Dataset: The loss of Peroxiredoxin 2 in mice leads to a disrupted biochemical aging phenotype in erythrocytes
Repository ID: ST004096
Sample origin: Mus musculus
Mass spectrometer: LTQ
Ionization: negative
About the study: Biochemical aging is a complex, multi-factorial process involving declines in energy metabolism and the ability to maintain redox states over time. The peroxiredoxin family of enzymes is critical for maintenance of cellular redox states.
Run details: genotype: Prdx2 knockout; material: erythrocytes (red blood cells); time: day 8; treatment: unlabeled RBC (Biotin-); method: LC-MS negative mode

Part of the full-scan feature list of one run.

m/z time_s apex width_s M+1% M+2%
454.6 252 1.6e3 7 - -
612.7 252 1.4e3 5 - -
642.7 252 1.4e3 4 - -
247.0 252 1.4e3 10 - -
782.4 252 1.3e3 3 - -
264.3 252 3.5e3 10 - -
474.7 252 2.1e3 3 - -
238.2 252 1.8e3 6 - -
485.7 252 1.5e3 5 - -
581.5 252 1.4e3 3 - -
429.5 252 1.4e3 8 - -
442.9 252 1.4e3 3 - -
312.5 252 5.3e3 16 - -
314.3 252 2.6e3 9 - -
450.9 252 1.5e3 2 - -
455.9 253 2.2e3 4 - -
303.4 253 1.5e3 14 - -
387.8 253 1.3e3 4 - -
433.9 253 2.2e3 6 - -
371.8 253 1.9e3 4 - -
424.9 253 1.6e3 6 - -
394.9 253 1.5e3 4 - -
366.3 253 1.5e3 7 - -
340.5 253 1.4e3 10 - -
483.1 253 1.4e3 3 - -
522.9 253 1.4e3 5 - -
634.8 253 1.3e3 3 - -
502.3 254 4.2e3 5 - -
524.2 254 2.3e3 13 - -
370.8 254 2.0e3 3 - -
367.6 254 1.7e3 11 - -
416.9 254 1.7e3 5 - -
501.4 254 1.7e3 4 - -
631.5 254 1.7e3 4 - -
291.1 254 1.4e3 13 - -
648.3 254 1.4e3 3 - -
566.9 254 1.4e3 5 - -
564.0 254 1.4e3 3 - -
669.7 254 2.5e3 4 - -
408.2 254 1.7e3 5 - -
386.9 254 1.7e3 3 - -
373.6 254 1.7e3 9 - -
415.6 254 1.7e3 5 - -
432.6 254 1.5e3 5 - -
475.8 254 1.5e3 4 - -
672.4 254 1.4e3 4 - -
196.1 255 2.7e3 5 - -
418.9 255 1.9e3 8 - -
314.8 255 1.7e3 5 - -
392.7 255 1.6e3 6 40 -
511.5 255 1.5e3 5 - -
513.0 255 1.4e3 3 - -
595.1 255 1.4e3 3 - -
574.7 255 1.4e3 5 - -
394.4 255 1.3e3 5 - -
655.2 255 1.3e3 7 - -
280.5 255 3.8e3 2 - -
426.8 255 1.7e3 2 - -
697.4 255 1.5e3 1 - -
456.4 256 1.8e3 4 - -
322.8 256 1.7e3 3 - -
477.4 256 1.5e3 6 - -
438.9 256 1.4e3 5 - -
605.7 256 1.4e3 3 - -
514.8 256 1.6e3 3 - -
323.8 256 1.5e3 2 - -
434.8 256 1.4e3 7 - -
543.8 256 1.4e3 4 - -
286.7 257 2.9e3 15 - -
462.6 257 2.1e3 3 - -
353.2 257 2.0e3 2 - -
518.4 257 2.0e3 9 - -
442.5 257 1.7e3 2 - -
522.7 257 1.6e3 8 - -
371.2 257 1.5e3 5 - -
561.7 257 1.4e3 3 56 -
418.0 257 2.7e3 6 - -
468.7 257 1.7e3 11 - -
435.5 257 1.7e3 6 - -
404.5 257 1.5e3 2 - -
263.1 258 1.5e3 5 - -
413.2 258 1.4e3 3 - -
272.9 258 3.7e3 2 - -
237.1 258 2.4e3 3 - -
636.2 258 2.1e3 2 - -
340.9 258 2.1e3 2 - -
363.1 258 1.8e3 4 - -
359.1 258 1.8e3 4 - -
456.7 258 1.6e3 14 - -
656.2 258 1.6e3 3 62 -
468.0 258 1.5e3 7 - -
424.9 258 1.5e3 8 - -
127.2 259 5.7e3 5 - -
418.4 259 4.4e3 5 - -
362.8 259 2.5e3 5 - -
308.5 259 2.1e3 9 - -
339.4 259 1.9e3 10 - -
384.7 259 1.6e3 3 - -
556.5 259 1.5e3 3 53 -
580.6 259 1.5e3 5 - -
305.5 259 1.4e3 3 - -
532.4 259 1.4e3 12 - -
363.6 259 2.9e3 7 - -
417.2 259 2.2e3 8 - -
296.3 259 2.1e3 4 - -
481.4 259 1.8e3 3 - -
436.6 259 1.6e3 3 - -
399.7 259 1.3e3 4 - -
642.5 260 2.2e3 3 - -
266.3 260 1.9e3 10 - -
548.9 260 1.7e3 5 - -
426.0 260 1.6e3 1 - -
307.2 260 1.5e3 4 - -
247.2 260 1.4e3 6 - -
439.5 260 1.3e3 4 - -
498.2 260 2.7e3 2 - -
301.3 260 2.2e3 6 - -
628.0 260 2.1e3 4 - -
670.0 260 1.8e3 4 - -
461.4 260 1.7e3 4 - -
373.3 260 1.7e3 2 - -
386.8 260 1.6e3 5 - -
492.6 260 1.6e3 5 51 -
460.6 260 1.5e3 8 - -
485.6 260 1.5e3 4 - -
438.2 260 1.4e3 3 - -
602.1 260 1.3e3 5 - -
400.9 261 3.3e3 15 - -
343.8 261 2.5e3 3 - -
300.3 261 2.5e3 7 - -
503.8 261 1.6e3 5 - -
420.6 261 1.5e3 2 - -
500.7 261 1.5e3 7 - -
338.8 261 1.5e3 4 - -
374.3 261 1.5e3 9 - -
670.4 261 1.4e3 8 - -
413.8 261 1.3e3 6 - -
261.2 261 6.6e3 2 - -
330.4 261 2.8e3 5 - -
287.0 261 2.4e3 8 - -
412.8 261 2.3e3 2 - -
348.4 261 1.5e3 9 - -
944.3 262 4.3e3 2 44 -
329.2 262 2.7e3 2 - -
262.3 262 2.3e3 2 - -
617.4 262 2.3e3 4 - -
302.4 262 1.6e3 7 - -
419.6 262 1.5e3 3 - -
366.1 262 1.4e3 4 - -
602.6 262 1.3e3 2 - -
350.9 262 1.3e3 5 - -
534.3 262 1.3e4 2 35 13
343.0 262 2.5e3 3 - -
399.2 262 2.0e3 6 - -
556.2 262 1.6e3 7 - -
653.8 262 1.5e3 8 - -
618.0 262 6.2e3 4 - -
639.6 262 3.2e3 2 - -
272.5 262 3.2e3 4 - -
248.2 262 3.1e3 2 - -
555.6 262 3.0e3 2 - -
274.2 262 2.1e3 6 - -
548.2 262 1.9e3 4 - -
222.1 262 1.7e3 5 - -
641.1 263 4.5e3 4 35 -
275.0 263 2.2e3 17 - -
344.1 263 2.2e3 3 - -
373.7 263 2.1e3 2 - -
294.2 263 1.8e3 7 - -
662.0 263 1.6e3 2 46 -
746.0 263 1.4e3 5 - -
259.1 263 3.4e3 3 - -
342.3 263 2.0e3 10 - -
641.3 263 1.8e3 3 - -
309.4 263 1.8e3 5 - -
313.2 264 4.1e3 3 25 -
311.3 264 2.9e3 13 - -
627.3 264 1.8e3 1 - -
468.6 264 1.8e3 2 - -
306.3 264 1.3e3 5 - -
374.8 264 4.0e3 2 24 -
330.6 264 3.5e3 14 - -
207.1 264 3.1e3 14 - -
371.0 264 2.1e3 4 - -
429.6 264 1.7e3 5 - -
308.8 264 1.6e3 3 - -
443.3 264 1.5e3 3 - -
337.5 264 1.5e3 9 - -
369.1 264 1.5e3 10 - -
473.4 264 1.4e3 3 - -
671.3 264 1.4e3 6 - -
394.6 264 1.4e3 2 - -
192.4 264 1.4e3 4 - -
658.3 264 1.3e3 3 - -
327.3 265 2.5e3 5 - -
471.7 265 2.2e3 3 - -
345.4 265 2.1e3 1 - -
502.1 265 2.0e3 4 - -
370.6 265 1.9e3 3 - -
527.7 265 1.5e3 6 - -
462.2 265 1.5e3 7 - -
674.4 265 1.4e3 5 - -
455.5 265 1.4e3 4 - -
542.8 265 1.3e3 4 - -
430.1 265 2.1e3 4 - -
480.4 265 1.8e3 4 - -
366.5 265 1.7e3 2 - -
379.8 265 1.7e3 3 - -
707.4 265 1.6e3 4 - -
605.4 265 1.4e3 3 - -
388.0 265 1.4e3 5 - -
341.2 265 1.3e3 8 - -
326.8 266 3.2e3 18 - -
385.9 266 1.6e3 4 - -
568.7 266 1.4e3 2 - -
206.2 266 6.8e3 2 - -
222.2 266 2.1e3 5 - -
484.6 266 2.0e3 4 - -
643.3 266 1.7e3 4 - -
303.4 266 1.6e3 3 - -
470.8 266 1.4e3 3 - -
597.6 266 1.4e3 4 - -
328.2 266 2.8e3 3 - -
308.3 266 1.6e3 4 - -
321.8 266 1.4e3 5 - -
547.7 266 1.3e3 4 - -
252.1 267 2.1e3 14 - -
621.0 267 1.6e3 8 - -
361.8 267 1.2e4 2 33 -
257.2 267 5.7e3 4 - -
431.9 267 4.4e3 3 - -
332.0 267 3.9e3 2 - -
285.3 267 3.7e3 6 - -
537.6 267 3.2e3 2 - -
286.6 267 3.2e3 19 - -
515.6 267 3.1e3 3 - -
331.2 267 2.9e3 4 - -
357.5 267 2.0e3 4 - -
472.2 267 1.6e3 5 - -
339.4 267 1.6e3 5 - -
325.2 267 1.6e3 5 - -
398.1 267 1.4e3 3 - -
239.1 268 1.0e4 2 - -
262.2 268 4.0e3 2 27 -
431.2 268 1.6e3 5 - -
473.3 268 1.3e3 3 - -
313.2 268 3.3e3 4 - -
328.6 268 2.9e3 5 - -
300.6 268 2.3e3 6 - -
435.4 268 1.5e3 2 - -
265.1 269 2.3e3 5 - -
340.6 269 2.0e3 10 - -
524.8 269 1.9e3 7 - -
480.1 269 1.4e3 5 - -
338.3 269 1.4e3 9 - -
460.1 269 1.4e3 6 - -
524.2 269 3.1e3 3 - -
345.0 269 2.2e3 4 - -
272.2 269 2.0e3 5 - -
268.2 269 2.0e3 13 - -
373.8 269 1.8e3 5 - -
341.6 269 1.6e3 5 - -
516.6 269 1.5e3 5 - -
345.8 270 2.0e3 2 - -
478.4 270 2.0e3 3 - -
384.8 270 2.0e3 3 - -
439.9 270 1.9e3 4 - -
396.0 270 1.7e3 4 - -
605.5 270 1.7e3 5 - -
454.6 270 1.5e3 8 - -
333.6 270 3.4e3 6 - -
249.1 270 2.5e3 3 - -
564.5 270 2.2e3 4 - -
377.5 270 1.7e3 3 - -
665.7 270 1.6e3 5 - -
441.7 270 1.5e3 4 - -
420.4 270 1.4e3 5 - -
330.7 271 3.9e3 8 - -
326.7 271 3.2e3 3 - -
416.9 271 2.4e3 7 - -
424.5 271 2.2e3 6 - -
387.7 271 1.9e3 7 - -
460.9 271 1.9e3 3 - -
445.9 271 1.9e3 5 - -
477.7 271 1.8e3 3 - -
381.1 271 1.6e3 5 - -
586.6 271 1.6e3 3 - -
572.7 271 1.6e3 6 - -
481.9 271 1.5e3 6 - -
492.3 271 1.4e3 4 - -
433.9 271 1.4e3 7 - -
378.5 271 1.3e3 3 - -
314.1 271 2.2e3 7 - -
456.7 271 2.1e3 5 - -
468.4 271 1.9e3 2 - -
354.9 271 1.9e3 2 - -
353.0 271 1.8e3 5 - -
474.9 271 1.8e3 4 - -
534.5 271 1.7e3 5 - -
706.0 271 1.7e3 3 - -
525.2 271 1.6e3 8 - -
450.7 271 1.3e3 9 - -
293.2 271 5.3e3 3 - -
398.6 271 2.2e3 7 - -
687.9 271 1.9e3 4 - -
356.0 271 1.8e3 5 - -
426.9 271 1.7e3 6 - -
630.6 271 1.7e3 6 - -
677.4 271 1.6e3 3 - -
580.1 271 1.6e3 6 - -
446.9 271 1.5e3 6 - -
562.2 271 1.4e3 2 - -
522.7 271 1.4e3 6 - -
487.5 271 1.4e3 5 - -
551.2 271 1.3e3 3 - -
684.4 271 1.3e3 5 - -
528.2 272 2.3e3 10 - -
436.9 272 2.0e3 9 - -
350.0 272 1.9e3 7 - -
395.5 272 1.9e3 7 - -
240.2 272 1.9e3 8 - -
508.6 272 1.6e3 8 - -
457.2 272 1.2e4 2 24 -
122.3 272 1.0e4 5 - -
325.1 272 2.2e3 6 - -
351.0 272 2.1e3 7 - -
500.9 272 1.9e3 6 - -
646.1 272 1.7e3 3 - -
399.5 272 1.6e3 4 - -
513.3 272 1.6e3 6 - -
316.4 273 2.8e3 4 - -
392.5 273 2.7e3 8 - -
344.3 273 2.6e3 2 - -
625.5 273 2.4e3 3 - -
341.1 273 2.2e3 4 - -
527.5 273 1.9e3 4 - -
641.1 273 1.8e3 4 - -
628.1 273 1.7e3 2 - -
349.3 273 1.5e3 5 - -
389.8 273 1.5e3 5 - -
474.2 273 1.4e3 4 - -
311.2 273 8.5e3 4 - -
356.7 273 5.1e3 12 - -
440.6 273 4.1e3 9 34 -
330.1 273 2.7e3 4 - -
345.2 273 2.0e3 5 - -
480.5 273 1.9e3 5 - -
464.4 273 1.9e3 2 - -
376.1 273 1.4e3 8 - -
236.0 273 1.4e3 4 - -
467.3 273 1.3e3 7 - -
174.3 274 1.1e4 2 - -
301.0 274 4.1e3 10 - -
578.1 274 3.7e3 4 45 -
327.2 274 3.5e3 2 - -
378.9 274 2.3e3 5 - -
362.4 274 2.1e3 5 - -
313.4 274 2.1e3 4 - -
612.4 274 1.9e3 7 - -
688.4 274 1.8e3 6 - -
597.3 274 1.7e3 4 - -
373.6 274 1.6e3 5 - -
346.9 274 1.4e3 5 - -
546.3 274 2.8e3 7 - -
413.5 274 2.2e3 4 - -
460.4 274 2.0e3 1 - -
374.3 274 1.7e3 7 - -
548.2 274 1.6e3 5 - -
485.8 274 1.5e3 4 - -
524.4 275 2.9e3 2 - -
705.0 275 2.6e3 2 - -
470.3 275 2.1e3 3 - -
613.1 275 1.4e3 9 - -
368.0 275 1.4e3 5 - -
484.4 275 3.0e3 8 - -
407.8 275 2.5e3 4 - -
332.3 275 1.8e3 9 - -
529.3 275 1.6e3 4 - -
324.3 275 1.6e3 5 - -
544.5 275 1.5e3 5 - -
530.5 275 1.5e3 3 - -
475.7 275 1.4e3 4 - -
440.1 276 4.1e3 2 - -
763.3 276 2.1e3 3 - -
586.1 276 1.8e3 5 - -
459.3 276 1.8e3 5 - -
417.3 276 1.7e3 3 - -
500.3 276 1.6e3 6 - -
633.3 276 1.5e3 6 55 -
327.8 276 1.5e3 3 - -
477.2 276 1.5e3 4 - -
576.6 276 1.4e3 5 - -
393.6 276 1.4e3 4 - -
378.3 276 1.4e3 2 - -
432.6 276 2.8e3 6 - -
308.4 276 2.5e3 2 - -
650.2 276 2.3e3 4 - -
434.6 276 1.9e3 5 - -
336.6 276 1.7e3 4 - -
670.7 276 1.6e3 5 - -
